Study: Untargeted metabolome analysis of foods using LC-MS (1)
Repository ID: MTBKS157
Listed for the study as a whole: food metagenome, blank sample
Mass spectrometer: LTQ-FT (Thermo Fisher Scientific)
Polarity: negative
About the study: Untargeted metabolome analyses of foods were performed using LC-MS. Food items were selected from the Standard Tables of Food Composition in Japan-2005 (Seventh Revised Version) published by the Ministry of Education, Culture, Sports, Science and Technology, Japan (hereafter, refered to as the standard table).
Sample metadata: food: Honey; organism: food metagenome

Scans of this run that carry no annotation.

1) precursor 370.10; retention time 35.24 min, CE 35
323.13 : 32;
324.25 : 100

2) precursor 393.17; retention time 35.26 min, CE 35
215.14 : 11;
333.28 : 6;
347.26 : 100;
373.27 : 11;
375.20 : 20

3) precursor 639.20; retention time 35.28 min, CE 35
593.26 : 100

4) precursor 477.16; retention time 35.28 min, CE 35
431.22 : 100

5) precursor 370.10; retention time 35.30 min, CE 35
323.25 : 24;
324.13 : 100

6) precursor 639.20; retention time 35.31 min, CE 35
593.23 : 100

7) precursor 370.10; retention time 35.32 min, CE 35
323.13 : 29;
324.22 : 100

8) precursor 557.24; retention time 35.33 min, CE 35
297.13 : 7;
333.07 : 12;
335.15 : 8;
382.42 : 6;
394.88 : 9;
437.14 : 11;
451.25 : 8;
461.21 : 16;
470.15 : 10;
498.45 : 6;
511.34 : 100;
521.48 : 12;
527.45 : 6;
539.28 : 10

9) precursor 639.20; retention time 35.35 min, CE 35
593.25 : 100

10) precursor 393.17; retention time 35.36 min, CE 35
213.02 : 5;
215.09 : 9;
231.18 : 5;
303.20 : 6;
331.39 : 4;
347.22 : 100;
349.18 : 11;
363.21 : 5;
375.11 : 7

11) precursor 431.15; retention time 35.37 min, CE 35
142.96 : 29;
160.85 : 23;
178.97 : 24;
251.28 : 41;
269.15 : 100;
313.14 : 17;
323.14 : 23;
333.20 : 20;
358.40 : 22;
359.24 : 18;
385.36 : 63;
387.18 : 23;
411.40 : 21;
413.38 : 27

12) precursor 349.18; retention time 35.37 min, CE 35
130.98 : 21;
140.93 : 19;
160.87 : 58;
178.90 : 35;
187.14 : 100;
229.16 : 24;
241.08 : 72;
259.14 : 26;
289.01 : 49;
301.12 : 46;
303.08 : 63;
305.13 : 64;
313.31 : 20;
331.13 : 60

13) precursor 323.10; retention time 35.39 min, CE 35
100.96 : 28;
112.99 : 27;
143.00 : 31;
160.91 : 100;
179.03 : 21;
203.08 : 20;
217.03 : 11;
221.05 : 22;
233.03 : 92;
235.12 : 11;
275.10 : 7;
277.02 : 25;
293.16 : 9;
305.11 : 52

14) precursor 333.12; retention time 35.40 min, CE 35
127.09 : 12;
160.99 : 7;
171.07 : 100;
213.22 : 6;
242.96 : 22;
272.99 : 12;
287.10 : 68;
315.17 : 11

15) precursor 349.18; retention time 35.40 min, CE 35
118.99 : 18;
142.98 : 17;
161.03 : 86;
178.90 : 35;
187.07 : 100;
229.18 : 29;
241.01 : 81;
259.05 : 42;
289.13 : 46;
301.13 : 53;
303.03 : 88;
305.14 : 58;
319.12 : 19;
331.30 : 47

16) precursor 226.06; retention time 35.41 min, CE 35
166.14 : 7;
179.90 : 100;
182.06 : 11;
208.12 : 9

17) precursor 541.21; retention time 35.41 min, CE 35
217.08 : 36;
259.35 : 5;
319.28 : 7;
361.23 : 29;
379.18 : 100;
421.21 : 9;
451.28 : 16;
463.15 : 4;
481.27 : 22;
523.28 : 20

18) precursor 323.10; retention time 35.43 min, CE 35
100.96 : 21;
112.91 : 29;
118.95 : 6;
130.95 : 5;
142.94 : 19;
161.00 : 100;
179.02 : 16;
203.06 : 12;
217.03 : 7;
221.06 : 12;
233.03 : 86;
235.10 : 10;
277.10 : 25;
305.18 : 32

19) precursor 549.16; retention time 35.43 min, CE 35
207.19 : 9;
221.07 : 19;
225.31 : 4;
357.09 : 12;
369.25 : 8;
387.24 : 33;
412.94 : 6;
459.29 : 11;
487.06 : 8;
489.49 : 7;
503.33 : 100;
506.29 : 5;
511.30 : 6;
531.38 : 28

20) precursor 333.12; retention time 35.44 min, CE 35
100.83 : 5;
112.90 : 4;
127.03 : 14;
160.98 : 10;
171.06 : 100;
243.03 : 27;
273.12 : 15;
287.01 : 65;
315.21 : 12

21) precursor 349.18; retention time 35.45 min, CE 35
112.99 : 19;
161.01 : 39;
179.01 : 34;
187.05 : 100;
229.11 : 29;
241.16 : 56;
258.65 : 20;
259.25 : 22;
261.24 : 23;
288.98 : 42;
301.22 : 30;
303.14 : 61;
305.10 : 50;
331.18 : 50

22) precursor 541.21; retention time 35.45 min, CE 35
217.17 : 18;
288.92 : 5;
319.29 : 8;
361.29 : 17;
379.17 : 100;
421.32 : 8;
451.33 : 13;
481.23 : 20;
503.30 : 5;
523.31 : 18

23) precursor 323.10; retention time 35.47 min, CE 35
100.98 : 18;
112.97 : 32;
130.90 : 6;
143.02 : 26;
161.00 : 100;
166.87 : 6;
179.00 : 18;
203.06 : 12;
220.99 : 18;
233.10 : 86;
235.11 : 12;
275.11 : 7;
277.12 : 31;
305.11 : 44

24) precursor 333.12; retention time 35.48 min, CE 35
127.10 : 12;
161.01 : 10;
171.09 : 100;
212.95 : 4;
242.95 : 23;
273.06 : 13;
287.13 : 61;
315.18 : 7

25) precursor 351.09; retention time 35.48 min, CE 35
305.07 : 100;
323.19 : 5

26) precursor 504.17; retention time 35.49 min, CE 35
160.96 : 7;
178.87 : 9;
190.05 : 6;
220.93 : 8;
222.14 : 100;
321.17 : 56;
323.15 : 19;
324.14 : 4;
339.13 : 73;
482.02 : 6;
486.27 : 5

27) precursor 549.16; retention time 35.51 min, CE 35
163.02 : 5;
191.04 : 4;
221.00 : 24;
369.33 : 10;
387.34 : 30;
388.67 : 7;
429.48 : 7;
459.15 : 10;
503.29 : 100;
531.23 : 35

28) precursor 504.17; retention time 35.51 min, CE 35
221.18 : 10;
222.14 : 100;
234.10 : 5;
321.17 : 46;
323.32 : 5;
339.21 : 59;
414.24 : 5;
486.28 : 8

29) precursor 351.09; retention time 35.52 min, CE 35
305.11 : 100;
323.12 : 4

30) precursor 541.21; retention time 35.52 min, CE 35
217.13 : 15;
319.12 : 8;
361.27 : 25;
379.17 : 100;
421.25 : 6;
451.26 : 9;
481.23 : 17;
523.30 : 12

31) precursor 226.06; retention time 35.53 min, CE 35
162.09 : 14;
166.05 : 8;
167.20 : 5;
168.16 : 9;
169.96 : 4;
172.25 : 10;
179.06 : 29;
179.97 : 100;
182.04 : 5;
196.08 : 7;
198.15 : 15

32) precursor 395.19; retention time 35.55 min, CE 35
299.10 : 10;
349.22 : 100;
351.06 : 4;
377.13 : 4

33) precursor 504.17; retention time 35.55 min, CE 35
179.03 : 5;
221.25 : 12;
222.05 : 100;
233.92 : 4;
321.20 : 48;
323.17 : 10;
339.24 : 61;
486.24 : 8

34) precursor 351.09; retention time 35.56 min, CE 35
305.05 : 100;
323.27 : 5

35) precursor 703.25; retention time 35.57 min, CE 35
217.07 : 24;
319.16 : 30;
361.21 : 8;
379.17 : 100;
463.19 : 7;
481.19 : 32;
503.24 : 19;
523.30 : 14;
540.66 : 13;
541.37 : 71;
583.40 : 7;
612.68 : 7;
643.26 : 7;
685.43 : 20

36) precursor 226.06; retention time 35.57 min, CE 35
164.15 : 9;
179.90 : 100;
182.12 : 12;
203.58 : 6;
208.02 : 8

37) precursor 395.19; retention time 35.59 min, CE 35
299.05 : 16;
305.07 : 6;
335.10 : 5;
349.23 : 100;
351.28 : 5;
377.18 : 8

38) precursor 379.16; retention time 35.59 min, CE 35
217.05 : 100;
259.16 : 11;
289.12 : 8;
319.18 : 15;
361.21 : 7

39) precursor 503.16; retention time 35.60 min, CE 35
160.99 : 50;
178.93 : 35;
221.10 : 38;
262.92 : 19;
280.94 : 16;
323.16 : 100;
339.10 : 21;
341.31 : 74;
353.95 : 16;
407.22 : 16;
412.47 : 20;
413.39 : 30;
457.53 : 19;
485.21 : 41

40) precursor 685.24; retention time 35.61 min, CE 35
343.17 : 13;
460.53 : 19;
505.17 : 77;
507.10 : 14;
523.28 : 100;
569.54 : 20;
595.28 : 58;
609.29 : 22;
617.16 : 13;
639.21 : 19;
641.21 : 36;
653.85 : 17;
662.86 : 41;
667.38 : 68

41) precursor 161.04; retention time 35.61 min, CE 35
58.77 : 13;
70.83 : 12;
72.92 : 12;
82.92 : 20;
85.09 : 18;
86.97 : 10;
88.98 : 29;
96.91 : 14;
100.96 : 86;
112.90 : 100;
116.82 : 14;
125.00 : 13;
130.92 : 80;
142.93 : 47

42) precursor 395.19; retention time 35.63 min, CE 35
233.04 : 7;
277.16 : 4;
299.01 : 23;
304.11 : 4;
305.26 : 7;
331.17 : 4;
349.15 : 100;
350.35 : 5;
351.24 : 11;
365.23 : 5;
377.41 : 10

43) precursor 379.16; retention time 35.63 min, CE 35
217.13 : 100;
259.18 : 6;
289.13 : 9;
319.17 : 13;
333.22 : 5;
361.11 : 10

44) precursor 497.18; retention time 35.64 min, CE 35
173.10 : 46;
197.15 : 8;
263.10 : 6;
274.93 : 7;
317.24 : 46;
335.25 : 100;
337.28 : 7;
377.20 : 19;
407.24 : 38;
409.25 : 4;
425.45 : 7;
437.25 : 45;
453.22 : 5;
479.23 : 33

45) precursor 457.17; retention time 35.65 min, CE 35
221.14 : 12;
235.09 : 4;
259.55 : 6;
295.05 : 5;
307.06 : 8;
323.19 : 5;
359.24 : 6;
367.17 : 100;
397.30 : 6;
408.99 : 4;
411.17 : 18;
413.13 : 12;
439.27 : 8

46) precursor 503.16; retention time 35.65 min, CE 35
161.00 : 32;
178.95 : 39;
221.01 : 46;
262.96 : 20;
323.24 : 100;
339.12 : 16;
341.19 : 45;
367.14 : 21;
383.06 : 15;
412.40 : 21;
421.29 : 15;
443.25 : 23;
484.45 : 25;
485.17 : 29

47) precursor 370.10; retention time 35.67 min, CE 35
323.27 : 22;
324.12 : 100

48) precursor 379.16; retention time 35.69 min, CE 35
157.09 : 4;
217.09 : 100;
259.26 : 9;
289.13 : 8;
319.09 : 10;
335.32 : 5;
361.06 : 8

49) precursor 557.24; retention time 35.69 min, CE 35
217.21 : 13;
274.96 : 17;
335.26 : 15;
377.25 : 35;
395.09 : 18;
396.01 : 23;
437.10 : 22;
461.00 : 12;
467.18 : 14;
479.17 : 11;
497.01 : 21;
498.07 : 17;
511.32 : 67;
539.24 : 100

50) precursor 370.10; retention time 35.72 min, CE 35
323.09 : 42;
324.10 : 100

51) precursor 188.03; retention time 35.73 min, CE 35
143.97 : 100

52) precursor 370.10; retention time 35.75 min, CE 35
323.14 : 21;
324.20 : 100

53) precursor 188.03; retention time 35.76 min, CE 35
143.94 : 100

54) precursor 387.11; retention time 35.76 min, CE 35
163.08 : 23;
178.88 : 5;
187.13 : 7;
191.17 : 5;
225.21 : 12;
228.99 : 8;
279.51 : 5;
322.51 : 6;
327.18 : 7;
340.22 : 12;
341.23 : 100;
343.04 : 34;
357.32 : 9;
369.14 : 7

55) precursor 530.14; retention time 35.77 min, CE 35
154.22 : 5;
188.08 : 100;
251.20 : 6;
303.33 : 5;
440.28 : 7;
441.43 : 6;
470.48 : 4;
484.30 : 8;
486.37 : 18;
488.29 : 5;
495.26 : 7;
512.30 : 25;
521.09 : 12;
521.70 : 7

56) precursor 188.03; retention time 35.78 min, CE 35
143.95 : 100

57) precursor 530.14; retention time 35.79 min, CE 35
188.04 : 100;
192.27 : 4;
287.90 : 9;
340.99 : 14;
362.37 : 6;
440.17 : 4;
469.56 : 6;
486.28 : 29;
501.04 : 6;
511.45 : 14;
512.36 : 24;
520.70 : 5;
521.68 : 31

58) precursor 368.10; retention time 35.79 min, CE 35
144.00 : 13;
181.16 : 17;
187.94 : 100;
206.13 : 14;
218.05 : 12;
232.14 : 21;
248.34 : 15;
277.58 : 15;
278.24 : 40;
306.17 : 23;
324.18 : 49;
325.08 : 46;
335.48 : 14;
338.14 : 22

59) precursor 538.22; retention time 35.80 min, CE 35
327.90 : 38;
348.95 : 84;
373.99 : 49;
376.17 : 61;
380.22 : 38;
418.29 : 47;
446.53 : 47;
448.41 : 84;
450.18 : 74;
492.14 : 64;
492.92 : 41;
495.91 : 48;
502.59 : 45;
520.18 : 100

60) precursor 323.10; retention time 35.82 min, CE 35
100.92 : 20;
112.97 : 28;
119.07 : 7;
124.99 : 5;
130.91 : 5;
143.03 : 24;
160.97 : 100;
179.01 : 18;
203.03 : 10;
221.06 : 19;
233.00 : 83;
235.07 : 11;
277.10 : 22;
305.15 : 28

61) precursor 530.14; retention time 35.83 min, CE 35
187.96 : 100;
341.22 : 5;
349.26 : 4;
366.40 : 4;
367.88 : 6;
440.37 : 7;
467.43 : 8;
468.16 : 10;
469.40 : 8;
486.14 : 7;
494.39 : 4;
511.09 : 8;
511.81 : 10;
512.45 : 8

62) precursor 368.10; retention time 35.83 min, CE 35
187.98 : 100;
232.15 : 11;
252.10 : 9;
276.51 : 8;
277.22 : 13;
278.18 : 6;
287.78 : 6;
295.22 : 8;
296.12 : 9;
322.22 : 9;
324.03 : 34;
325.41 : 11;
348.11 : 32;
349.81 : 28

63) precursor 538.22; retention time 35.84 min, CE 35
187.94 : 31;
263.76 : 19;
339.20 : 18;
362.36 : 27;
374.09 : 31;
376.13 : 33;
417.63 : 28;
432.05 : 35;
448.22 : 24;
494.13 : 58;
504.61 : 28;
518.28 : 20;
520.29 : 69;
528.72 : 100

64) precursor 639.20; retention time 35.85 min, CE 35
458.24 : 4;
459.21 : 5;
472.80 : 4;
477.54 : 9;
549.06 : 25;
551.55 : 5;
593.25 : 100;
594.69 : 6;
595.34 : 11;
617.19 : 6;
620.26 : 5

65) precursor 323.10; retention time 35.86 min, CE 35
101.00 : 24;
112.97 : 37;
130.96 : 6;
143.03 : 31;
161.01 : 100;
179.02 : 19;
202.99 : 11;
221.04 : 13;
233.08 : 86;
235.17 : 12;
275.15 : 7;
277.07 : 24;
293.16 : 6;
305.18 : 33

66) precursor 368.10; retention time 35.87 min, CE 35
144.06 : 11;
188.12 : 100;
205.43 : 18;
229.97 : 12;
252.16 : 13;
259.22 : 14;
260.13 : 10;
278.04 : 12;
322.14 : 11;
324.29 : 18;
325.31 : 15;
337.75 : 11;
338.43 : 23;
350.03 : 45

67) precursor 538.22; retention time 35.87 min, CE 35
188.08 : 100;
349.13 : 76;
357.08 : 52;
357.93 : 59;
394.10 : 39;
403.36 : 39;
416.45 : 56;
430.43 : 92;
442.21 : 85;
448.15 : 60;
467.28 : 46;
493.15 : 40;
494.27 : 63;
519.98 : 48

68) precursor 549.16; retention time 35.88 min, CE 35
187.88 : 6;
191.16 : 4;
207.06 : 5;
221.11 : 8;
283.30 : 5;
341.22 : 24;
360.03 : 5;
369.19 : 5;
386.30 : 11;
387.35 : 39;
503.25 : 100;
504.34 : 5;
505.36 : 8;
531.29 : 20

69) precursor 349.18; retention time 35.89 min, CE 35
112.91 : 14;
118.91 : 21;
143.05 : 11;
160.89 : 13;
178.98 : 41;
187.14 : 86;
229.00 : 14;
258.98 : 38;
261.16 : 16;
289.18 : 20;
303.12 : 58;
305.12 : 100;
319.10 : 17;
331.11 : 40

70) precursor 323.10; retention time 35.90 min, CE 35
100.93 : 21;
112.95 : 29;
142.91 : 28;
160.96 : 100;
166.97 : 5;
178.97 : 13;
203.04 : 10;
221.10 : 13;
233.05 : 77;
235.15 : 12;
275.07 : 9;
277.13 : 17;
293.09 : 11;
305.10 : 31

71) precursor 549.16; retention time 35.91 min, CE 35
188.11 : 10;
207.10 : 7;
221.09 : 20;
266.99 : 8;
359.52 : 9;
369.09 : 17;
377.32 : 10;
386.10 : 17;
387.31 : 31;
459.30 : 18;
462.74 : 10;
503.31 : 100;
518.96 : 7;
531.44 : 14

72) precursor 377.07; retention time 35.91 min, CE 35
144.05 : 7;
173.00 : 6;
187.96 : 100;
214.99 : 24;
257.11 : 5;
275.33 : 6;
287.15 : 7;
298.14 : 6;
316.40 : 7;
333.28 : 5;
334.18 : 4;
341.13 : 8;
359.24 : 20

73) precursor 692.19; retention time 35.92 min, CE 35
440.01 : 25;
451.41 : 32;
502.02 : 30;
503.17 : 69;
527.35 : 28;
529.48 : 29;
530.39 : 57;
602.64 : 41;
612.14 : 27;
645.46 : 37;
648.36 : 100;
656.02 : 42;
656.76 : 58;
673.46 : 53

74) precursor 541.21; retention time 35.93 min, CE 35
217.15 : 27;
288.76 : 5;
319.16 : 17;
361.24 : 10;
379.20 : 100;
451.24 : 8;
463.26 : 4;
481.20 : 11;
523.22 : 13

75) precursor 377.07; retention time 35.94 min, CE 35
143.98 : 22;
173.07 : 14;
188.06 : 100;
215.09 : 35;
244.30 : 5;
257.04 : 4;
287.14 : 23;
303.35 : 5;
315.18 : 6;
317.06 : 10;
333.14 : 12;
347.08 : 6;
358.13 : 11;
359.20 : 6

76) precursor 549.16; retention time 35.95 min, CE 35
179.04 : 7;
188.06 : 10;
221.05 : 11;
341.29 : 12;
359.26 : 8;
360.16 : 11;
369.33 : 15;
386.29 : 14;
387.32 : 24;
458.96 : 14;
489.17 : 6;
503.19 : 100;
506.30 : 6;
531.26 : 41

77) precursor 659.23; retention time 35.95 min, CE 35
215.17 : 5;
221.31 : 5;
244.86 : 8;
275.09 : 22;
335.18 : 100;
377.12 : 7;
419.16 : 9;
437.23 : 24;
470.05 : 5;
497.23 : 91;
503.33 : 8;
615.33 : 5;
641.35 : 11

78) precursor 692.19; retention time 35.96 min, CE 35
226.06 : 35;
306.25 : 27;
384.08 : 36;
410.06 : 27;
413.11 : 37;
511.08 : 26;
512.30 : 29;
601.32 : 42;
602.31 : 27;
624.01 : 42;
627.50 : 26;
645.50 : 25;
669.72 : 34;
674.23 : 100

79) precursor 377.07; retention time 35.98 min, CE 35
143.96 : 13;
188.02 : 100;
215.11 : 25;
216.04 : 5;
257.36 : 6;
286.31 : 7;
287.11 : 13;
317.13 : 10;
331.19 : 6;
332.72 : 7;
333.33 : 11;
346.02 : 5;
358.29 : 8;
359.29 : 15

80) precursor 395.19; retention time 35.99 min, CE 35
349.18 : 100;
351.13 : 8

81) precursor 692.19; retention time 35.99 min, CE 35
341.11 : 39;
383.32 : 27;
385.15 : 30;
413.21 : 42;
503.45 : 64;
512.27 : 33;
525.39 : 34;
530.36 : 41;
601.26 : 39;
647.99 : 37;
661.26 : 100;
673.48 : 53;
674.10 : 35;
677.49 : 30

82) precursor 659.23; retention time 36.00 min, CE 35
197.19 : 5;
245.00 : 11;
275.06 : 15;
335.21 : 100;
377.26 : 5;
419.06 : 6;
436.49 : 6;
437.24 : 15;
479.24 : 7;
497.14 : 84;
503.21 : 14;
641.22 : 9

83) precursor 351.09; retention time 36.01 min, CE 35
305.11 : 100;
323.24 : 6

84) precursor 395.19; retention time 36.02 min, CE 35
349.24 : 100;
351.10 : 9

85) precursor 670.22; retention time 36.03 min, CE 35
188.00 : 100;
233.15 : 15;
318.69 : 32;
433.20 : 19;
440.22 : 20;
480.47 : 22;
505.39 : 25;
507.55 : 30;
579.65 : 37;
580.45 : 23;
598.47 : 16;
621.26 : 16;
624.30 : 17;
626.47 : 27

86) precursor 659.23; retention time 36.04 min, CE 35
244.99 : 8;
275.12 : 18;
335.10 : 100;
377.13 : 7;
419.12 : 7;
437.11 : 26;
479.29 : 5;
497.16 : 67;
503.23 : 18;
516.45 : 4;
569.37 : 4;
599.39 : 7;
615.35 : 4;
641.20 : 14

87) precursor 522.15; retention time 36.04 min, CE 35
152.89 : 37;
241.18 : 74;
264.12 : 52;
286.21 : 96;
359.41 : 47;
360.07 : 37;
372.08 : 73;
373.98 : 39;
413.54 : 71;
414.42 : 100;
479.26 : 54;
487.58 : 40;
503.53 : 81;
504.33 : 55

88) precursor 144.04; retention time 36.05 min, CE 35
86.05 : 71;
87.00 : 73;
87.90 : 29;
99.92 : 16;
101.66 : 100;
114.12 : 37;
115.79 : 63;
126.00 : 82

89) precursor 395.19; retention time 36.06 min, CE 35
349.22 : 100;
351.19 : 7;
377.16 : 7

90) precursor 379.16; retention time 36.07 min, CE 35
217.06 : 100;
259.21 : 5;
289.08 : 19;
319.21 : 6

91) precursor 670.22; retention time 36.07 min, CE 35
188.07 : 95;
259.44 : 16;
319.25 : 100;
433.24 : 11;
441.40 : 32;
459.38 : 13;
481.15 : 43;
490.42 : 28;
508.26 : 16;
542.63 : 12;
580.46 : 30;
626.17 : 16;
633.40 : 23;
639.49 : 17
